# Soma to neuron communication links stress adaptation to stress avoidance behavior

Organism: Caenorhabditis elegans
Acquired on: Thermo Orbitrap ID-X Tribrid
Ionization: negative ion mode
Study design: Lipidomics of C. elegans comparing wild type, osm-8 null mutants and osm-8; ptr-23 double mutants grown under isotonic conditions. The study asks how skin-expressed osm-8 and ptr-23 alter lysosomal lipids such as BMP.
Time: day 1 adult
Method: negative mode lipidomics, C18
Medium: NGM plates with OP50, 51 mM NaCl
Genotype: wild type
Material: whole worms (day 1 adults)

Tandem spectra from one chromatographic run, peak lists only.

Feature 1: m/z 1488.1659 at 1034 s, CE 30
183.7831 | 33.3; 281.2503 | 100.0; 282.2541 | 47.6; 295.2673 | 43.5; 407.3669 | 33.7

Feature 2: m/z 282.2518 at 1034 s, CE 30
75.6532 | 8.5; 89.8231 | 6.3; 94.0593 | 7.3; 109.7831 | 6.5; 137.5223 | 6.9; 282.2520 | 100.0

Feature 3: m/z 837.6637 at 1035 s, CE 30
171.1029 | 10.4; 215.0562 | 9.5; 215.0925 | 100.0; 295.2650 | 14.3; 532.7331 | 4.6; 622.5775 | 16.9; 623.5811 | 7.0; 735.7337 | 5.2

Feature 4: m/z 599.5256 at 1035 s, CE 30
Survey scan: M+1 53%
67.1782 | 72.7; 70.9698 | 87.7; 82.6790 | 73.2; 131.7056 | 75.3; 233.5751 | 87.5; 288.6079 | 100.0; 316.3353 | 91.5

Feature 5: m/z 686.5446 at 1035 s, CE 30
72.9165 | 3.1; 142.9344 | 2.9; 147.1924 | 2.8; 253.2183 | 8.1; 254.2200 | 7.7; 254.2512 | 2.9; 255.2544 | 2.8; 339.3324 | 5.6; 340.3314 | 6.9; 341.3270 | 4.1; 382.3664 | 11.7; 383.3706 | 16.3; 384.3740 | 8.7; 394.3697 | 6.1; 395.3713 | 7.9; 396.3758 | 6.4; 461.2123 | 2.8; 589.5825 | 3.8; 590.5787 | 4.8; 608.5778 | 4.7; 624.5840 | 19.1; 625.5898 | 54.4; 626.5958 | 100.0

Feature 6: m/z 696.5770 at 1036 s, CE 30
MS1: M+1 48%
255.0667 | 100.0; 324.2789 | 85.9; 622.5766 | 93.2

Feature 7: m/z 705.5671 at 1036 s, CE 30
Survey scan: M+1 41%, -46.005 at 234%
83.0249 | 100.0; 97.8733 | 4.0; 112.9861 | 9.0; 165.8949 | 3.8; 312.2737 | 4.1; 490.1403 | 3.8; 591.1003 | 4.0

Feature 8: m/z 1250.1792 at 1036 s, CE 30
380.7710 | 19.2; 623.5803 | 100.0; 624.5847 | 84.0; 625.5967 | 34.4; 801.8624 | 19.7

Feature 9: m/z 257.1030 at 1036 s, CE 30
51.9187 | 72.7; 257.1034 | 100.0

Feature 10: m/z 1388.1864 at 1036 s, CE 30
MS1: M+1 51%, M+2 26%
188.3683 | 100.0; 247.3619 | 89.5; 258.0494 | 81.6; 1069.1042 | 86.4

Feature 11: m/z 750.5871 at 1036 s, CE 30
83.0505 | 36.2; 127.0013 | 71.5; 127.0399 | 100.0; 558.9302 | 8.4

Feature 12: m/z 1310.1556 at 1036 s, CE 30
180.0954 | 39.2; 235.7896 | 29.5; 520.9238 | 34.5; 622.5742 | 50.8; 623.5826 | 100.0; 624.5809 | 76.5; 625.5892 | 48.2; 667.9466 | 35.5
